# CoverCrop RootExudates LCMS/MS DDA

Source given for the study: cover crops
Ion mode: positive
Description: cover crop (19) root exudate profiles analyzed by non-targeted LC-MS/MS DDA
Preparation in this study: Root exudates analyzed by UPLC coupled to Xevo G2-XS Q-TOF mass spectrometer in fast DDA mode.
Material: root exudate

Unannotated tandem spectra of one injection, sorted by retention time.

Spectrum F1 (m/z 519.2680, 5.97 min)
89.067:297 140.072:736 178.078:239 207.062:249 210.115:239 229.058:329 229.073:999 229.147:253 257.103:346 287.110:908 288.114:363 326.211:261 344.168:275 382.267:244 433.289:288 452.824:368 461.241:366 511.278:248

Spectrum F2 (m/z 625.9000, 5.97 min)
102.066:365 155.101:277 184.070:416 184.084:999 224.210:401 250.188:401 288.051:328 439.080:496 517.548:445 529.886:299 548.167:467 566.359:313 569.907:372 582.303:343 583.242:590 602.670:459 605.794:284 609.472:270

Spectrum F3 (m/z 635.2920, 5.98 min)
247.186:21 396.236:98 397.231:32 428.258:75 454.230:35 559.278:31 559.303:68 561.271:701 562.262:88 562.278:151 603.282:999 604.284:248

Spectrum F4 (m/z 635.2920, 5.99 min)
247.182:29 396.231:92 397.225:32 428.258:82 559.282:31 559.309:26 561.272:709 562.277:212 603.283:999 604.284:355

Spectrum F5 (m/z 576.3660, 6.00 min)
99.046:640 114.099:743 149.028:781 196.170:730 207.075:653 210.146:602 218.163:628 255.086:602 268.219:628 311.137:756 337.083:602 354.295:679 384.785:769 403.291:628 458.949:615 461.144:602 536.316:999 550.403:794

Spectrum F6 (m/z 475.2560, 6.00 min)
87.051:59 133.086:82 175.164:90 216.144:76 219.044:58 261.125:90 349.107:74 349.179:63 359.105:112 359.174:71 363.299:70 386.270:59 393.214:59 396.135:61 397.215:131 403.129:104 447.256:88 475.258:999

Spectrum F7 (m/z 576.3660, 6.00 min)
85.033:226 184.084:305 207.066:304 210.154:320 229.056:246 266.115:276 316.109:241 349.197:241 360.281:290 380.083:325 408.776:300 413.224:226 455.770:345 504.148:246 512.365:999 522.274:256 530.530:517 558.141:345

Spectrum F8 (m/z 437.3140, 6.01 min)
95.087:828 109.101:515 119.091:680 121.102:462 123.117:937 133.106:798 135.122:406 159.118:547 161.132:433 175.146:566 187.145:528 189.165:946 201.165:495 213.165:404 215.183:804 217.173:695 338.171:399 419.334:999

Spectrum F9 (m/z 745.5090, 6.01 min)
117.088:7 326.176:6 344.270:6 367.175:6 368.212:10 374.203:7 399.128:6 551.269:11 561.232:6 596.363:8 611.331:6 621.269:6 667.199:10 694.355:7 736.504:8 737.828:6 740.290:8 745.516:999

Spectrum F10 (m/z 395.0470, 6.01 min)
86.102:62 127.016:53 149.022:999 149.031:293 150.029:175 171.008:257 177.110:37 207.066:624 208.067:37 208.086:41 213.037:35 222.124:32 229.039:160 229.052:250 253.199:53 277.183:40 353.687:34 358.293:47

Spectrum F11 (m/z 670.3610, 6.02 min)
114.094:291 123.066:227 196.083:299 277.224:235 437.269:247 495.355:323 533.227:235 537.166:311 549.417:230 557.938:497 590.380:239 594.349:259 598.948:311 612.942:299 638.720:235 655.388:449 662.465:546 662.960:999

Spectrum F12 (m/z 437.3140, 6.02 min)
95.084:200 107.092:177 109.102:316 135.119:242 135.126:241 145.101:229 161.132:295 163.144:183 189.168:999 191.111:243 201.171:237 217.160:320 219.115:217 320.169:454 338.174:515 367.267:183 419.334:533 420.341:206
